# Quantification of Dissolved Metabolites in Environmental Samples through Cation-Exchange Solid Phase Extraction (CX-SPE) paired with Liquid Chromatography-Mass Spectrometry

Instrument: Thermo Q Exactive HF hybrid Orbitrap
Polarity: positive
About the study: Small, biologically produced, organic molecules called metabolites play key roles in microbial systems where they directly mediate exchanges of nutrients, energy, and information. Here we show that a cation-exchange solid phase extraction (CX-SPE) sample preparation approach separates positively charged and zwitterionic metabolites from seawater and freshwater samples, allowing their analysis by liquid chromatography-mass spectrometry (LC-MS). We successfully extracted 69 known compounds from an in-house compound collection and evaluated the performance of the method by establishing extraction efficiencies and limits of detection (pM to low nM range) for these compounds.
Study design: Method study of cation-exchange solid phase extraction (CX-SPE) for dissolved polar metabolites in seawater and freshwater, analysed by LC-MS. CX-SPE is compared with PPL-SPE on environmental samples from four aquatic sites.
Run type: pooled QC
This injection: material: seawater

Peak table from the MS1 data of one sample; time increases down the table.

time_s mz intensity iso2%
126 458.025 4.0e4 -
126 329.280 3.1e4 -
127 134.071 6.4e4 -
127 274.213 5.0e4 -
127 248.113 4.7e4 -
127 615.261 3.0e4 -
127 68.050 2.7e4 -
127 93.034 2.4e4 -
128 177.112 1.4e5 -
128 96.081 8.6e4 -
128 276.145 4.8e4 -
128 134.060 4.3e4 -
128 353.124 4.0e4 -
129 230.970 1.5e5 -
129 271.996 8.8e4 -
129 143.118 6.0e4 -
130 214.050 1.4e5 -
130 442.058 9.0e4 -
130 228.105 6.5e4 -
130 340.260 6.4e4 -
130 122.060 5.2e4 -
130 330.212 4.4e4 -
130 442.275 4.3e4 -
130 653.146 4.2e4 -
130 256.059 3.2e4 -
130 219.113 2.7e4 -
131 136.100 6.1e4 -
131 131.061 5.3e4 -
131 145.076 5.2e4 -
131 134.090 5.1e4 -
131 183.149 3.2e4 -
132 200.071 1.3e5 -
132 239.079 1.0e5 -
132 257.027 6.1e4 -
132 180.066 6.1e4 -
132 163.087 4.9e4 -
132 161.071 4.9e4 -
132 264.144 3.3e4 -
133 151.087 8.7e4 -
133 195.113 8.5e4 -
133 155.118 6.0e4 -
133 225.160 5.0e4 -
133 209.165 4.5e4 -
133 140.071 3.8e4 -
134 132.102 1.5e5 -
134 188.071 1.4e5 -
134 90.038 1.4e5 -
134 202.086 1.2e5 -
134 137.071 1.1e5 -
134 142.086 1.0e5 -
134 155.107 9.8e4 -
134 169.086 9.4e4 -
134 178.086 9.4e4 -
134 123.081 9.1e4 -
134 226.144 8.6e4 -
134 208.097 8.4e4 -
134 120.081 7.4e4 -
134 204.123 6.6e4 -
134 184.097 6.2e4 -
134 272.233 5.6e4 -
134 269.159 4.8e4 -
134 222.076 4.7e4 -
134 296.171 3.9e4 -
134 150.055 3.4e4 -
134 167.118 3.4e4 -
135 133.086 1.5e5 -
135 202.144 1.4e5 -
135 182.118 1.3e5 -
135 98.061 1.3e5 -
135 200.128 1.2e5 -
135 246.113 1.2e5 -
135 214.144 1.1e5 -
135 196.097 1.1e5 -
135 87.045 1.1e5 -
135 122.024 1.1e5 -
135 172.097 1.1e5 -
135 203.139 1.0e5 -
135 198.113 1.0e5 -
135 210.113 1.0e5 -
135 194.081 1.0e5 -
135 282.170 9.4e4 -
135 187.144 9.2e4 -
135 237.123 8.8e4 -
135 181.097 8.8e4 -
135 217.107 8.5e4 -
135 154.086 8.5e4 -
135 220.097 8.3e4 -
135 240.123 8.1e4 -
135 213.074 8.0e4 -
135 139.087 7.9e4 -
135 232.097 7.8e4 -
135 331.107 7.5e4 -
135 182.081 7.4e4 -
135 252.123 7.3e4 -
135 232.155 7.2e4 -
135 223.108 7.2e4 -
135 238.108 7.2e4 -
135 169.097 7.1e4 -
135 173.071 7.0e4 -
135 183.113 6.8e4 -
135 201.066 6.7e4 -
135 206.103 6.5e4 -
135 159.113 6.4e4 -
135 167.107 6.4e4 -
135 164.071 6.3e4 -
135 167.082 6.2e4 -
135 226.108 6.2e4 -
135 249.124 6.2e4 -
135 216.123 6.1e4 -
135 242.175 6.1e4 -
135 141.102 5.8e4 -
135 254.139 5.7e4 -
135 266.139 5.6e4 -
135 224.092 5.6e4 -
135 296.150 5.5e4 -
135 218.081 5.5e4 -
135 242.139 5.5e4 -
135 256.155 5.4e4 -
135 95.050 5.3e4 -
135 228.160 5.1e4 -
135 206.081 5.0e4 -
135 244.155 4.9e4 -
135 209.129 4.9e4 -
135 106.066 4.8e4 -
135 278.139 4.5e4 -
135 109.065 4.4e4 -
135 235.108 4.3e4 -
135 171.055 4.2e4 -
135 190.086 4.1e4 -
135 215.139 4.1e4 -
135 211.108 4.1e4 -
135 251.139 4.1e4 -
135 294.134 3.7e4 -
135 149.071 3.5e4 -
135 224.165 3.1e4 -
135 248.128 3.1e4 -
135 215.103 2.9e4 -
136 88.040 1.5e5 -
136 412.390 1.4e5 -
136 187.108 1.4e5 -
136 177.040 1.1e5 -
136 82.066 8.7e4 -
136 189.066 6.3e4 -
136 439.121 6.1e4 -
136 456.147 6.1e4 -
136 176.071 5.9e4 -
136 247.166 5.3e4 -
136 281.150 4.8e4 -
136 170.081 4.0e4 -
136 225.123 4.0e4 -
136 153.066 3.7e4 -
136 187.050 3.6e4 -
136 243.134 3.0e4 -
137 190.108 8.6e4 -
138 122.072 1.5e5 -
138 270.155 1.5e5 -
138 115.087 1.4e5 -
138 102.067 1.4e5 -
138 163.098 1.3e5 -
138 380.174 1.2e5 -
138 154.098 1.2e5 -
138 190.050 1.2e5 -
138 181.109 1.1e5 -
138 128.082 1.0e5 -
138 126.066 9.6e4 -
138 164.093 9.6e4 -
138 113.091 8.5e4 -
138 168.113 8.4e4 -
138 264.192 8.2e4 -
138 150.103 8.1e4 -
138 100.087 7.9e4 -
138 145.097 7.8e4 -
138 152.082 7.7e4 -
138 149.082 7.5e4 -
138 156.077 7.4e4 -
138 394.189 7.4e4 -
138 198.124 7.3e4 -
138 148.087 6.9e4 -
138 124.112 6.3e4 -
138 96.056 6.2e4 -
138 140.118 5.8e4 -
138 114.067 5.1e4 -
138 152.118 5.0e4 -
138 315.191 4.9e4 -
138 175.098 4.8e4 -
138 170.129 4.7e4 -
138 202.108 4.0e4 -
138 189.114 4.0e4 -
138 359.243 3.8e4 -
138 91.095 3.4e4 -
138 141.066 3.3e4 -
138 299.160 3.3e4 -
138 195.088 3.3e4 -
138 153.077 3.1e4 -
138 84.045 3.0e4 -
138 239.176 2.6e4 -
138 136.062 1.3e5 -
138 509.185 1.2e5 -
138 246.181 1.2e5 -
138 257.153 1.1e5 -
